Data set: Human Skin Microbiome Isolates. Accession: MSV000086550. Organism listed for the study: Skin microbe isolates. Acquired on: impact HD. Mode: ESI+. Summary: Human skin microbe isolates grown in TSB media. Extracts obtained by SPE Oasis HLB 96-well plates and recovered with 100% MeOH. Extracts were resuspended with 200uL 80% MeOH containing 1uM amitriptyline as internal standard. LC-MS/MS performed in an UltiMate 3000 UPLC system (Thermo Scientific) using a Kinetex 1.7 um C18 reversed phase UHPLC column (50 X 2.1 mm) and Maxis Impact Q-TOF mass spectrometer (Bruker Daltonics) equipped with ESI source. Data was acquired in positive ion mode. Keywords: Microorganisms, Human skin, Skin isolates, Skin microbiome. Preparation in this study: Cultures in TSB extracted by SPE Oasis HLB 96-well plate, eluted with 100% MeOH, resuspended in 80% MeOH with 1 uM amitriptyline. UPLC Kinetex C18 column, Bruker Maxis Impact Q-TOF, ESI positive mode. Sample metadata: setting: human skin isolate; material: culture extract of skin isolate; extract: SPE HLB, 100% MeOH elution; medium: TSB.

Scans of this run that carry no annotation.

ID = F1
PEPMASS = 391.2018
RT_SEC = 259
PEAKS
- 70.0318 <5>
- 120.0535 <4>
- 130.9744 <5>
- 148.9874 <4>
- 187.0021 <4>
- 190.1365 <3>
- 197.1086 <8>
- 209.0944 <3>
- 303.1185 <4>
- 345.1131 <3>
- 389.1827 <6>
- 389.2157 <16>
- 391.2022 <100>
END

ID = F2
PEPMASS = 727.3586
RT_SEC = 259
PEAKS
- 116.0422 <9>
- 183.1284 <40>
- 184.1318 <4>
- 211.1261 <46>
- 212.1277 <5>
- 229.1392 <7>
- 261.0613 <3>
- 307.0715 <11>
- 326.1971 <23>
- 327.2010 <5>
- 374.1531 <100>
- 375.1567 <27>
- 376.1563 <3>
- 402.1491 <39>
- 403.1531 <12>
- 404.1555 <3>
- 499.2023 <6>
- 500.2067 <3>
END

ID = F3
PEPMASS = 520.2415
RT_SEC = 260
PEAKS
- 70.0286 <6>
- 84.0127 <5>
- 86.0640 <13>
- 129.0766 <6>
- 130.9760 <6>
- 136.0521 <8>
- 148.9866 <7>
- 211.1288 <7>
- 229.1363 <10>
- 333.1408 <8>
- 358.1314 <12>
- 392.1739 <5>
- 407.6653 <7>
- 463.6967 <100>
- 464.1981 <43>
- 464.6978 <20>
- 517.3082 <7>
- 520.2401 <24>
END

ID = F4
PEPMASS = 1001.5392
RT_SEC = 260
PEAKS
- 70.0282 <4>
- 136.0492 <4>
- 155.0582 <5>
- 217.1146 <10>
- 229.1379 <35>
- 245.1129 <7>
- 286.1642 <12>
- 326.1967 <4>
- 365.2072 <4>
- 375.1810 <4>
- 383.2220 <100>
- 384.2242 <21>
- 399.1942 <7>
- 400.2037 <4>
- 472.2390 <5>
- 619.3110 <5>
- 627.3519 <24>
- 628.3561 <10>
END

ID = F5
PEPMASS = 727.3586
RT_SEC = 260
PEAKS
- 116.0415 <9>
- 183.1286 <39>
- 184.1319 <5>
- 211.1262 <42>
- 212.1288 <8>
- 229.1385 <7>
- 261.0614 <3>
- 279.0737 <3>
- 307.0717 <11>
- 308.0750 <3>
- 326.1966 <21>
- 327.1998 <6>
- 374.1534 <100>
- 375.1565 <26>
- 376.1597 <4>
- 402.1489 <38>
- 403.1520 <12>
- 499.2040 <6>
END

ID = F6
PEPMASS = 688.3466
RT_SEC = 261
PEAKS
- 70.0294 <4>
- 116.0424 <12>
- 183.1286 <61>
- 184.1316 <6>
- 211.1258 <60>
- 212.1294 <8>
- 229.1378 <8>
- 250.0466 <5>
- 268.0578 <27>
- 269.0601 <4>
- 326.1966 <20>
- 327.1998 <5>
- 335.1400 <100>
- 336.1438 <22>
- 363.1365 <62>
- 364.1401 <17>
- 460.1920 <14>
- 461.1955 <5>
END

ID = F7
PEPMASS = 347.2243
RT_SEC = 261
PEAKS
- 70.0294 <9>
- 86.0641 <6>
- 105.0034 <38>
- 106.0076 <3>
- 116.0421 <22>
- 130.9750 <3>
- 154.1357 <11>
- 200.1458 <22>
- 231.1064 <4>
- 250.0463 <19>
- 251.0517 <4>
- 267.0746 <17>
- 268.0577 <66>
- 269.0593 <14>
- 279.0708 <4>
- 335.1404 <100>
- 336.1449 <25>
- 337.1508 <4>
END

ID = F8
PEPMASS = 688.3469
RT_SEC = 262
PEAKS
- 70.0292 <5>
- 116.0419 <11>
- 183.1283 <58>
- 184.1313 <7>
- 211.1256 <52>
- 212.1288 <7>
- 229.1382 <7>
- 250.0458 <7>
- 268.0575 <32>
- 269.0603 <5>
- 326.1965 <17>
- 327.2005 <4>
- 335.1403 <100>
- 336.1435 <22>
- 363.1364 <54>
- 364.1397 <15>
- 460.1931 <12>
- 461.1958 <4>
END

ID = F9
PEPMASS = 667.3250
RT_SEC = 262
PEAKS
- 185.0500 <3>
- 213.0475 <5>
- 264.0989 <100>
- 265.1016 <19>
- 266.1056 <2>
- 292.0954 <97>
- 293.0980 <23>
- 294.0989 <2>
END

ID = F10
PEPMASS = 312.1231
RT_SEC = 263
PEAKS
- 140.0240 <4>
- 167.0379 <58>
- 168.0406 <7>
- 181.0553 <4>
- 185.0502 <100>
- 186.0533 <12>
- 194.0522 <3>
- 195.0351 <9>
- 213.0476 <27>
- 214.0518 <3>
- 248.1028 <16>
- 249.1051 <3>
- 266.1144 <60>
- 267.1177 <7>
- 312.1220 <2>
END

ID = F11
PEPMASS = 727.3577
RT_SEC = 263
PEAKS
- 70.0298 <3>
- 116.0426 <7>
- 183.1290 <32>
- 184.1312 <5>
- 211.1258 <37>
- 212.1275 <5>
- 229.1375 <8>
- 261.0609 <2>
- 307.0725 <9>
- 326.1969 <20>
- 327.2007 <4>
- 374.1530 <100>
- 375.1566 <21>
- 376.1580 <4>
- 402.1494 <35>
- 403.1533 <10>
- 499.2037 <6>
- 500.2059 <3>
END

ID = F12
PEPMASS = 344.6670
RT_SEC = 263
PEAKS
- 70.0297 <10>
- 86.0638 <3>
- 105.0040 <15>
- 106.0063 <2>
- 116.0424 <29>
- 130.9749 <3>
- 148.9892 <2>
- 183.1275 <3>
- 200.1440 <8>
- 231.1048 <3>
- 250.0457 <12>
- 267.0741 <7>
- 268.0575 <50>
- 269.0639 <7>
- 279.0749 <3>
- 293.0899 <3>
- 335.1399 <100>
- 336.1443 <26>
END

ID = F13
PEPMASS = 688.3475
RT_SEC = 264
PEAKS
- 70.0294 <6>
- 116.0421 <13>
- 183.1285 <63>
- 184.1314 <8>
- 211.1258 <53>
- 212.1289 <8>
- 229.1373 <8>
- 250.0457 <7>
- 268.0580 <32>
- 269.0610 <6>
- 326.1962 <18>
- 327.1990 <4>
- 335.1406 <100>
- 336.1436 <23>
- 363.1372 <54>
- 364.1396 <13>
- 460.1937 <13>
- 461.1962 <4>
END

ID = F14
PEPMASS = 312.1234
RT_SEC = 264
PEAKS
- 140.0248 <4>
- 167.0379 <63>
- 168.0420 <8>
- 181.0548 <3>
- 185.0505 <100>
- 186.0531 <10>
- 194.0520 <3>
- 195.0358 <8>
- 213.0482 <28>
- 214.0499 <3>
- 248.1029 <15>
- 249.1056 <3>
- 266.1148 <53>
- 267.1173 <7>
- 312.1222 <3>
END

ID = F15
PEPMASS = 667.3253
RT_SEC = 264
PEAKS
- 185.0493 <3>
- 213.0483 <5>
- 264.0990 <100>
- 265.1029 <18>
- 292.0955 <87>
- 293.0993 <20>
- 294.1006 <2>
END

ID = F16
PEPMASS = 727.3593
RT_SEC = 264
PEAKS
- 116.0410 <8>
- 183.1287 <35>
- 184.1334 <6>
- 211.1261 <43>
- 212.1288 <5>
- 229.1386 <9>
- 281.0846 <4>
- 307.0737 <10>
- 326.1964 <22>
- 327.2003 <4>
- 367.1298 <6>
- 374.1526 <100>
- 375.1562 <23>
- 402.1499 <41>
- 403.1528 <14>
- 453.1725 <4>
- 499.2059 <8>
- 500.2051 <4>
END

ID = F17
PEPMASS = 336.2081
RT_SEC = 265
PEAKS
- 81.0383 <6>
- 91.0220 <11>
- 110.0407 <5>
- 119.0209 <21>
- 120.0515 <7>
- 123.0158 <13>
- 130.9731 <8>
- 136.0498 <100>
- 137.0534 <6>
- 147.0194 <12>
- 148.0219 <6>
- 148.9874 <7>
- 165.0320 <41>
- 166.0380 <6>
- 182.0604 <17>
- 334.1961 <6>
- 336.2096 <5>
END

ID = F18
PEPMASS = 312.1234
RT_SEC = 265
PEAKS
- 140.0238 <4>
- 167.0382 <62>
- 168.0410 <6>
- 181.0546 <4>
- 185.0504 <100>
- 186.0537 <12>
- 194.0515 <3>
- 195.0365 <8>
- 213.0482 <24>
- 248.1034 <17>
- 249.1058 <3>
- 266.1144 <43>
- 267.1173 <7>
END

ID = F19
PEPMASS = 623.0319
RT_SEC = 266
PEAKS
- 287.9348 <4>
- 289.9304 <6>
- 290.9153 <4>
- 331.9435 <11>
- 351.9509 <9>
- 373.9541 <4>
- 393.9641 <22>
- 413.9714 <14>
- 415.9663 <15>
- 455.9820 <22>
- 457.9794 <6>
- 475.9911 <23>
- 477.9852 <41>
- 478.9801 <4>
- 540.0037 <100>
- 541.0072 <10>
- 558.0154 <35>
- 623.0314 <99>
END

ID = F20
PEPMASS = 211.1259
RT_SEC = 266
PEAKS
- 70.0303 <47>
- 72.0094 <16>
- 86.0638 <33>
- 92.9880 <11>
- 98.0287 <69>
- 111.9993 <19>
- 114.0633 <40>
- 122.0556 <10>
- 138.1018 <85>
- 148.9874 <11>
- 153.0441 <20>
- 154.0496 <95>
- 155.1312 <19>
- 166.0993 <24>
- 183.1278 <24>
- 194.0975 <12>
- 208.0060 <10>
- 211.1268 <100>
END

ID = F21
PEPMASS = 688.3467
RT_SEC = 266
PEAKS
- 116.0426 <9>
- 130.9743 <7>
- 150.9825 <11>
- 183.1287 <56>
- 184.1313 <14>
- 197.1097 <7>
- 211.1254 <56>
- 229.1384 <12>
- 253.0860 <7>
- 268.0566 <40>
- 326.1969 <32>
- 335.1403 <100>
- 336.1453 <26>
- 363.1363 <49>
- 364.1429 <12>
- 422.1826 <9>
- 460.1941 <9>
- 579.2805 <8>
END

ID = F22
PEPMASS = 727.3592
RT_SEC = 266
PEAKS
- 116.0417 <10>
- 130.9763 <7>
- 148.9866 <6>
- 167.0001 <4>
- 183.1275 <36>
- 211.1256 <40>
- 212.1288 <6>
- 229.1398 <13>
- 252.0619 <21>
- 307.0742 <7>
- 326.1964 <19>
- 327.2006 <8>
- 374.1520 <100>
- 375.1574 <25>
- 402.1503 <39>
- 403.1496 <11>
- 499.1967 <6>
- 622.0330 <10>
END

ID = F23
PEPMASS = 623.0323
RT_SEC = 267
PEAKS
- 287.9354 <5>
- 289.9307 <8>
- 291.9265 <4>
- 331.9446 <14>
- 333.9406 <4>
- 351.9512 <9>
- 353.9470 <5>
- 393.9643 <24>
- 413.9716 <15>
- 415.9668 <15>
- 455.9818 <21>
- 457.9796 <7>
- 475.9895 <24>
- 477.9859 <42>
- 540.0040 <100>
- 541.0067 <10>
- 558.0146 <33>
- 623.0316 <92>
END

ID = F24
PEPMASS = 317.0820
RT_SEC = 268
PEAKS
- 87.0143 <6>
- 112.9623 <4>
- 130.9759 <10>
- 148.9883 <6>
- 166.9997 <6>
- 187.0094 <6>
- 205.0201 <13>
- 223.0309 <5>
- 242.0689 <5>
- 243.0754 <37>
- 244.0774 <10>
- 256.2478 <7>
- 271.0731 <100>
- 272.0781 <24>
- 289.0843 <52>
- 290.0856 <10>
- 301.1299 <4>
- 317.0804 <5>
END

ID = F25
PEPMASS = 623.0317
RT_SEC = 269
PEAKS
- 269.9229 <5>
- 287.9340 <4>
- 289.9312 <6>
- 331.9445 <13>
- 351.9492 <9>
- 353.9462 <5>
- 393.9630 <22>
- 413.9691 <14>
- 415.9660 <13>
- 455.9815 <18>
- 457.9773 <7>
- 475.9905 <19>
- 477.9849 <34>
- 540.0036 <100>
- 541.0054 <8>
- 558.0140 <32>
- 559.0161 <4>
- 623.0315 <89>
END

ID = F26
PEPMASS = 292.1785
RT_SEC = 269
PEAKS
- 103.0237 <11>
- 111.9990 <4>
- 120.0528 <100>
- 130.9763 <5>
- 131.0228 <4>
- 149.0644 <6>
- 166.0625 <21>
- 197.1101 <4>
END

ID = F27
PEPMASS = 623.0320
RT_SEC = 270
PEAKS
- 269.9221 <5>
- 289.9315 <7>
- 290.9150 <4>
- 331.9444 <12>
- 351.9508 <11>
- 353.9450 <5>
- 373.9567 <5>
- 393.9629 <22>
- 413.9699 <15>
- 415.9666 <15>
- 455.9823 <21>
- 457.9783 <7>
- 475.9889 <23>
- 477.9860 <40>
- 540.0034 <100>
- 541.0055 <11>
- 558.0145 <32>
- 623.0313 <88>
END

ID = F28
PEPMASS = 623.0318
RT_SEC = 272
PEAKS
- 289.9314 <7>
- 291.9271 <4>
- 329.9473 <4>
- 331.9441 <12>
- 351.9516 <9>
- 353.9454 <4>
- 393.9640 <21>
- 395.9597 <4>
- 413.9718 <13>
- 415.9660 <13>
- 455.9832 <18>
- 457.9788 <6>
- 475.9913 <21>
- 477.9848 <37>
- 540.0041 <100>
- 541.0070 <10>
- 558.0146 <32>
- 623.0323 <91>
END

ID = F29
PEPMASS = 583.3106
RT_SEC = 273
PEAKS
- 116.0420 <11>
- 183.1280 <5>
- 206.0497 <3>
- 211.1254 <5>
- 273.0912 <2>
- 326.1994 <4>
- 437.1884 <100>
- 438.1917 <20>
- 439.1935 <3>
- 459.2223 <3>
- 487.2171 <6>
- 488.2230 <3>
- 489.1328 <4>
- 515.2100 <6>
END

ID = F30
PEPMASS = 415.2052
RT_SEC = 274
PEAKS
- 91.0226 <5>
- 107.0557 <8>
- 119.0574 <100>
- 120.0612 <11>
- 133.0376 <2>
- 135.0543 <12>
END

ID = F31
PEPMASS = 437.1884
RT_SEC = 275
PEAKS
- 303.1097 <3>
- 304.1109 <1>
- 397.1732 <12>
- 398.1769 <3>
- 399.1659 <1>
- 415.1829 <2>
- 416.1880 <1>
- 437.1877 <100>
END

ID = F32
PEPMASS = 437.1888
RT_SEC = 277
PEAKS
- 70.0299 <4>
- 110.0421 <3>
- 130.9747 <10>
- 148.9861 <4>
- 149.1091 <2>
- 167.0014 <3>
- 211.0639 <2>
- 229.1375 <3>
- 299.2450 <6>
- 300.2613 <3>
- 397.1739 <100>
- 398.1765 <21>
- 399.1730 <5>
- 415.1838 <15>
- 416.1884 <4>
- 435.2703 <7>
- 437.1876 <62>
END

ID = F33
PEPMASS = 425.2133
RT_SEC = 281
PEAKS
- 98.9448 <5>
- 112.9619 <5>
- 130.9750 <36>
- 148.9877 <18>
- 166.9991 <14>
- 167.0381 <9>
- 185.0507 <41>
- 186.0552 <7>
- 195.0357 <7>
- 212.0644 <14>
- 213.0479 <25>
- 214.0489 <5>
- 248.1019 <5>
- 262.1183 <9>
- 266.1152 <55>
- 267.1179 <10>
- 280.1316 <100>
- 281.1349 <19>
END

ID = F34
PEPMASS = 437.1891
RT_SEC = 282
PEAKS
- 70.0312 <5>
- 110.0399 <6>
- 137.0713 <4>
- 148.9879 <7>
- 184.9707 <5>
- 211.1283 <6>
- 299.2462 <24>
- 303.1114 <16>
- 304.1108 <5>
- 435.2279 <4>
- 435.2625 <10>
- 437.1879 <100>
END

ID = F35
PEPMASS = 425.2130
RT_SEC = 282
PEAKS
- 98.9438 <12>
- 112.9635 <11>
- 130.9751 <88>
- 148.9884 <66>
- 167.0005 <27>
- 185.0491 <17>
- 195.0366 <8>
- 213.0497 <18>
- 214.0485 <7>
- 223.0310 <10>
- 266.1191 <9>
- 280.1321 <100>
- 281.1340 <16>
- 331.9415 <7>
- 351.9529 <10>
- 393.9702 <11>
- 413.9738 <9>
- 415.9681 <7>
END

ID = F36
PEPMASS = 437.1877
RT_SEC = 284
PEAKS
- 130.9741 <7>
- 148.9890 <6>
- 183.1291 <7>
- 211.1262 <4>
- 229.1421 <4>
- 299.2491 <10>
- 303.1068 <14>
- 319.0912 <4>
- 397.1775 <5>
- 435.2635 <7>
- 437.1887 <100>
END

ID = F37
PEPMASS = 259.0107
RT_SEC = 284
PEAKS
- 86.9432 <5>
- 98.9440 <13>
- 100.9588 <4>
- 112.9631 <12>
- 118.9753 <5>
- 130.9752 <100>
- 136.0485 <12>
- 148.9881 <57>
- 154.0484 <4>
- 166.9554 <7>
- 167.0006 <25>
- 184.9671 <7>
- 186.9662 <4>
- 202.9782 <7>
END

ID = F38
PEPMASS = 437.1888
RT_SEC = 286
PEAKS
- 110.0422 <13>
- 132.0749 <5>
- 148.9901 <7>
- 183.1294 <9>
- 229.1384 <5>
- 347.1541 <6>
- 435.2662 <12>
- 437.1892 <100>
END

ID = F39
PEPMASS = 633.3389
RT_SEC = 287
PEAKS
- 116.0425 <3>
- 183.1288 <7>
- 211.1260 <9>
- 213.0481 <2>
- 229.1395 <7>
- 280.1320 <100>
- 281.1348 <17>
- 308.1282 <49>
- 309.1314 <17>
- 326.1949 <6>
END

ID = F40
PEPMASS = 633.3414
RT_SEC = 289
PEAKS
- 86.0641 <2>
- 183.1301 <8>
- 211.1254 <6>
- 213.0469 <4>
- 229.1390 <5>
- 280.1314 <100>
- 281.1347 <20>
- 282.1422 <2>
- 308.1275 <62>
- 308.1789 <2>
- 309.1306 <10>
- 326.1941 <5>
- 518.2739 <2>
END

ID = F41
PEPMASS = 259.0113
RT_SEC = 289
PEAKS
- 98.9446 <11>
- 112.9617 <5>
- 120.0527 <5>
- 130.9751 <100>
- 131.9795 <5>
- 134.9709 <6>
- 148.9875 <67>
- 166.9527 <12>
- 167.0008 <41>
- 211.0319 <6>
- 223.0305 <5>
END

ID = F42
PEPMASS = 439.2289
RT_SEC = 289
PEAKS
- 167.0385 <7>
- 168.0398 <2>
- 185.0513 <18>
- 186.0529 <3>
- 195.0343 <6>
- 212.0641 <17>
- 213.0488 <19>
- 214.0530 <5>
- 224.0624 <3>
- 262.1166 <7>
- 280.1306 <100>
- 281.1362 <24>
- 282.1385 <3>
- 308.1238 <4>
- 437.1846 <18>
END

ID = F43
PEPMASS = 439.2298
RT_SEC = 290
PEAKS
- 148.9885 <2>
- 167.0373 <7>
- 185.0509 <22>
- 186.0547 <4>
- 195.0362 <3>
- 196.0428 <2>
- 212.0628 <10>
- 213.0475 <21>
- 214.0524 <2>
- 224.0641 <2>
- 262.1182 <5>
- 280.1314 <100>
- 281.1341 <21>
- 282.1378 <4>
- 303.1108 <3>
- 308.1262 <6>
- 367.1710 <3>
- 437.1871 <19>
END

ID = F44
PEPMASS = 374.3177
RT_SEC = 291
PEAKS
- 95.0530 <3>
- 109.0718 <3>
- 130.9747 <16>
- 148.9890 <8>
- 167.0012 <3>
- 223.0327 <5>
- 255.2167 <100>
- 256.2217 <20>
- 257.2245 <2>
- 374.3132 <5>
END

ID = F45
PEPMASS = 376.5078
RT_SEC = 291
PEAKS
- 130.9752 <12>
- 148.9885 <7>
- 166.9989 <2>
- 223.0333 <8>
- 255.2174 <100>
- 256.2200 <16>
- 315.1426 <2>
- 320.2438 <9>
- 374.3186 <7>
END

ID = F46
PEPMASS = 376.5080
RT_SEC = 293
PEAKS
- 109.0721 <3>
- 112.9630 <4>
- 130.9754 <19>
- 148.9879 <13>
- 166.0305 <2>
- 166.9969 <5>
- 187.0136 <2>
- 205.0221 <3>
- 211.1251 <2>
- 223.0330 <7>
- 255.2173 <100>
- 256.2206 <13>
- 320.2440 <11>
- 374.3156 <10>
END

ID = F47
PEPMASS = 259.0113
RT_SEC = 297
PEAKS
- 98.9434 <7>
- 112.9627 <14>
- 130.9744 <100>
- 136.0512 <6>
- 148.9885 <85>
- 149.9916 <5>
- 167.0027 <29>
- 184.9675 <5>
- 186.9659 <5>
- 223.0309 <7>
END

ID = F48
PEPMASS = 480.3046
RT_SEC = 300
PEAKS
- 70.0296 <4>
- 81.0352 <5>
- 83.0515 <7>
- 95.0532 <11>
- 97.0697 <10>
- 107.0574 <5>
- 109.0719 <4>
- 110.0772 <4>
- 111.0887 <6>
- 121.0748 <10>
- 130.9751 <7>
- 135.0873 <4>
- 148.9890 <6>
- 191.1591 <4>
- 265.2412 <8>
- 308.2839 <8>
- 339.2797 <100>
- 340.2820 <30>
END

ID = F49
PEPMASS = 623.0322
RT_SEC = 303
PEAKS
- 125.9644 <5>
- 269.9241 <4>
- 289.9305 <8>
- 291.9271 <4>
- 331.9439 <13>
- 351.9522 <9>
- 353.9474 <5>
- 393.9639 <23>
- 413.9704 <15>
- 415.9672 <16>
- 455.9831 <21>
- 457.9781 <5>
- 475.9905 <24>
- 477.9853 <39>
- 540.0045 <100>
- 541.0060 <9>
- 558.0153 <34>
- 623.0321 <91>
END

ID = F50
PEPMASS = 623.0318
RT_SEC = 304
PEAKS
- 269.9232 <5>
- 289.9309 <8>
- 290.9145 <5>
- 331.9443 <13>
- 351.9511 <11>
- 373.9584 <6>
- 393.9641 <27>
- 395.9588 <5>
- 413.9704 <15>
- 415.9658 <15>
- 455.9827 <21>
- 457.9801 <7>
- 475.9904 <25>
- 477.9853 <38>
- 540.0043 <100>
- 541.0054 <11>
- 558.0148 <35>
- 623.0317 <88>
END

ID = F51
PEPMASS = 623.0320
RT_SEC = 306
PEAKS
- 125.9642 <5>
- 269.9229 <5>
- 287.9354 <4>
- 289.9309 <7>
- 331.9443 <13>
- 351.9514 <9>
- 353.9461 <6>
- 393.9635 <20>
- 413.9709 <15>
- 415.9667 <14>
- 455.9832 <20>
- 457.9782 <8>
- 475.9896 <23>
- 477.9854 <39>
- 540.0038 <100>
- 541.0057 <10>
- 558.0145 <34>
- 623.0314 <87>
END

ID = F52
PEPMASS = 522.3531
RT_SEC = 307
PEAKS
- 83.0515 <2>
- 84.0486 <2>
- 104.0768 <19>
- 116.0426 <2>
- 124.9732 <7>
- 130.9746 <6>
- 148.9852 <3>
- 168.9943 <3>
- 184.0524 <100>
- 185.0567 <12>
- 223.0307 <3>
- 299.9641 <2>
- 307.0628 <3>
- 333.0684 <2>
- 339.2783 <4>
- 425.7125 <3>
- 504.3408 <3>
- 522.3501 <8>
END

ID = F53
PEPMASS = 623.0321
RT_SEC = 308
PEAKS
- 287.9346 <5>
- 289.9308 <7>
- 291.9270 <4>
- 331.9434 <11>
- 351.9517 <8>
- 353.9465 <5>
- 373.9569 <5>
- 393.9637 <21>
- 413.9708 <15>
- 415.9659 <15>
- 455.9828 <19>
- 457.9771 <7>
- 475.9903 <25>
- 477.9850 <38>
- 540.0038 <100>
- 541.0069 <11>
- 558.0151 <31>
- 623.0317 <86>
END

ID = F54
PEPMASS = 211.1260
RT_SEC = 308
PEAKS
- 70.0293 <56>
- 72.0088 <14>
- 86.0637 <19>
- 92.9870 <12>
- 98.0292 <100>
- 111.9995 <8>
- 112.9606 <7>
- 114.0629 <26>
- 127.0594 <14>
- 137.0491 <10>
- 138.1020 <44>
- 150.0407 <11>
- 153.0429 <21>
- 154.0498 <99>
- 155.1317 <18>
- 166.0981 <8>
- 183.1293 <49>
- 211.1248 <93>
END

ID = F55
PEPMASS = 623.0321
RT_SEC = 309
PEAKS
- 269.9233 <5>
- 289.9305 <8>
- 331.9435 <12>
- 333.9392 <5>
- 351.9517 <11>
- 353.9466 <5>
- 393.9629 <25>
- 395.9610 <6>
- 413.9701 <17>
- 415.9662 <14>
- 455.9821 <24>
- 457.9774 <6>
- 475.9887 <24>
- 477.9860 <39>
- 540.0041 <100>
- 541.0049 <11>
- 558.0156 <31>
- 623.0312 <83>
END

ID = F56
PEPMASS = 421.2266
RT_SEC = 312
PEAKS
- 112.9612 <7>
- 130.9739 <82>
- 146.9570 <57>
- 148.9881 <58>
- 167.0010 <35>
- 211.1266 <11>
- 221.0359 <23>
- 245.9254 <8>
- 309.9500 <9>
- 321.1314 <100>
- 322.1323 <13>
- 331.9405 <10>
- 352.9392 <9>
- 393.9615 <15>
- 413.9766 <17>
- 419.1760 <72>
- 419.2358 <25>
- 421.2256 <88>
END

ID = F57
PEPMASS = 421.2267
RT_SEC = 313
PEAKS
- 100.9626 <13>
- 112.9613 <16>
- 130.9752 <97>
- 146.9603 <34>
- 148.9877 <63>
- 167.0011 <19>
- 211.1285 <11>
- 221.0370 <30>
- 269.9205 <10>
- 287.9324 <9>
- 321.1340 <80>
- 322.1382 <13>
- 349.9555 <8>
- 373.9576 <12>
- 393.9594 <13>
- 419.1792 <40>
- 419.2302 <12>
- 421.2273 <100>
END

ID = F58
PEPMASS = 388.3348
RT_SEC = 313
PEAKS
- 70.0286 <6>
- 88.0426 <4>
- 114.0630 <20>
- 130.9771 <4>
- 132.0756 <60>
- 148.9926 <8>
- 150.0900 <5>
- 167.0020 <5>
- 283.2502 <100>
- 284.2540 <17>
- 388.3325 <11>
END

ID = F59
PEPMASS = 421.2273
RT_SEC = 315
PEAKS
- 98.9444 <32>
- 100.9642 <14>
- 130.9752 <100>
- 146.9571 <42>
- 147.9604 <13>
- 148.9883 <77>
- 166.9998 <31>
- 203.0240 <15>
- 205.0193 <14>
- 211.1257 <17>
- 221.0375 <39>
- 267.9248 <13>
- 321.1332 <77>
- 322.1328 <18>
- 362.2620 <16>
- 413.9706 <29>
- 415.9771 <15>
- 421.2253 <61>
END

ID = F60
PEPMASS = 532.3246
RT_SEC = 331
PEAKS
- 102.0619 <8>
- 127.0599 <8>
- 146.9470 <5>
- 155.0582 <5>
- 229.1372 <11>
- 311.2827 <100>
- 312.2864 <39>
- 532.3279 <20>
END

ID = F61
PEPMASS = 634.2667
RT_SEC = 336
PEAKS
- 147.0537 <6>
- 204.0117 <9>
- 311.2837 <100>
- 312.2867 <20>
- 368.3470 <20>
- 369.3454 <6>
- 510.2788 <38>
- 511.2902 <13>
- 589.2927 <6>
- 590.3001 <4>
- 634.2695 <16>
END

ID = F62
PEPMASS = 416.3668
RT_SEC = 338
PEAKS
- 70.0265 <3>
- 88.0421 <8>
- 95.0517 <3>
- 114.0627 <9>
- 119.0590 <5>
- 123.0896 <2>
- 132.0753 <71>
- 133.0801 <8>
- 150.0860 <3>
- 211.1236 <2>
- 311.2835 <100>
- 312.2865 <28>
- 416.3665 <19>
END

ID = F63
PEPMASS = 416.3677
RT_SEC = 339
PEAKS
- 70.0295 <9>
- 88.0419 <8>
- 114.0622 <12>
- 119.0571 <4>
- 120.0503 <3>
- 132.0449 <3>
- 132.0753 <87>
- 133.0787 <10>
- 150.0892 <9>
- 167.0004 <3>
- 297.2689 <3>
- 311.2838 <100>
- 312.2864 <37>
- 416.3689 <29>
END

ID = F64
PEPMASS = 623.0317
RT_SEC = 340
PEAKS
- 269.9229 <5>
- 289.9309 <9>
- 290.9160 <5>
- 331.9449 <14>
- 351.9519 <9>
- 353.9472 <5>
- 393.9645 <25>
- 413.9709 <15>
- 415.9666 <15>
- 455.9831 <20>
- 457.9790 <6>
- 475.9897 <26>
- 477.9851 <42>
- 478.9866 <5>
- 540.0040 <100>
- 541.0059 <10>
- 558.0149 <34>
- 623.0316 <87>
END

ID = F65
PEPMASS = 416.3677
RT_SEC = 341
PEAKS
- 88.0442 <10>
- 114.0610 <12>
- 119.0595 <5>
- 132.0756 <96>
- 133.0807 <11>
- 251.0341 <14>
- 311.2827 <100>
- 312.2880 <26>
- 313.2904 <5>
- 363.1638 <7>
- 416.3672 <27>
END

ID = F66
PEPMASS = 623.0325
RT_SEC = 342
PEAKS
- 269.9244 <4>
- 287.9351 <4>
- 289.9305 <8>
- 290.9157 <5>
- 331.9445 <14>
- 351.9515 <9>
- 353.9474 <5>
- 393.9644 <23>
- 413.9713 <15>
- 415.9660 <14>
- 455.9833 <18>
- 457.9796 <7>
- 475.9888 <22>
- 477.9859 <41>
- 540.0042 <100>
- 541.0076 <9>
- 558.0153 <29>
- 623.0323 <90>
END

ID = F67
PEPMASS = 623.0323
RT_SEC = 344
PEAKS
- 269.9223 <5>
- 289.9316 <8>
- 290.9142 <5>
- 291.9250 <5>
- 329.9472 <5>
- 331.9433 <13>
- 351.9513 <8>
- 393.9644 <22>
- 413.9716 <15>
- 415.9661 <15>
- 455.9833 <20>
- 457.9782 <9>
- 475.9908 <25>
- 477.9863 <40>
- 540.0045 <100>
- 541.0059 <9>
- 558.0150 <32>
- 623.0320 <79>
END

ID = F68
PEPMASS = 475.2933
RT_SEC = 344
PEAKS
- 147.0941 <2>
- 251.0316 <100>
- 252.0342 <14>
- 253.0375 <3>
- 307.0979 <91>
- 308.1006 <18>
- 325.1124 <2>
- 363.1643 <61>
- 364.1676 <15>
- 365.1678 <3>
- 419.2281 <3>
END

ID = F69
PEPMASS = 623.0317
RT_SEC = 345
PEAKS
- 287.9342 <5>
- 289.9311 <8>
- 290.9153 <5>
- 331.9442 <13>
- 351.9502 <10>
- 353.9460 <5>
- 373.9563 <5>
- 393.9635 <26>
- 413.9708 <14>
- 415.9665 <13>
- 455.9827 <19>
- 457.9759 <7>
- 475.9894 <21>
- 477.9855 <36>
- 540.0035 <100>
- 541.0065 <9>
- 558.0149 <34>
- 623.0319 <83>
END

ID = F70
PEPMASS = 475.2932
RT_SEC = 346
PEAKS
- 251.0316 <100>
- 252.0338 <13>
- 253.0344 <4>
- 269.0431 <4>
- 307.1003 <80>
- 308.1015 <23>
- 363.1632 <61>
- 364.1629 <15>
- 419.2247 <6>
END

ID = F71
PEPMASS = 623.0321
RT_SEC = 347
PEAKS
- 269.9236 <6>
- 287.9341 <5>
- 289.9317 <8>
- 290.9162 <5>
- 311.9368 <5>
- 331.9446 <13>
- 351.9514 <10>
- 393.9638 <25>
- 413.9710 <17>
- 415.9661 <14>
- 455.9838 <21>
- 457.9785 <7>
- 475.9905 <26>
- 477.9852 <41>
- 540.0043 <100>
- 541.0072 <9>
- 558.0160 <36>
- 623.0325 <83>
END

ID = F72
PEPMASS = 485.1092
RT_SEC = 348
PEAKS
- 485.1083 <100>
END

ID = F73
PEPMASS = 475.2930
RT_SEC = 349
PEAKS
- 229.1364 <2>
- 251.0313 <100>
- 252.0356 <11>
- 269.0396 <3>
- 307.0993 <83>
- 308.1018 <16>
- 363.1628 <64>
- 364.1664 <18>
- 419.2256 <6>
- 473.3156 <3>
END

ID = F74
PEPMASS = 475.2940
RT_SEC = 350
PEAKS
- 132.0662 <2>
- 147.0923 <3>
- 174.9901 <2>
- 251.0320 <100>
- 252.0353 <8>
- 253.0378 <2>
- 307.0974 <77>
- 308.1020 <20>
- 309.1062 <3>
- 325.1102 <3>
- 363.1640 <69>
- 364.1673 <16>
- 419.2257 <4>
END
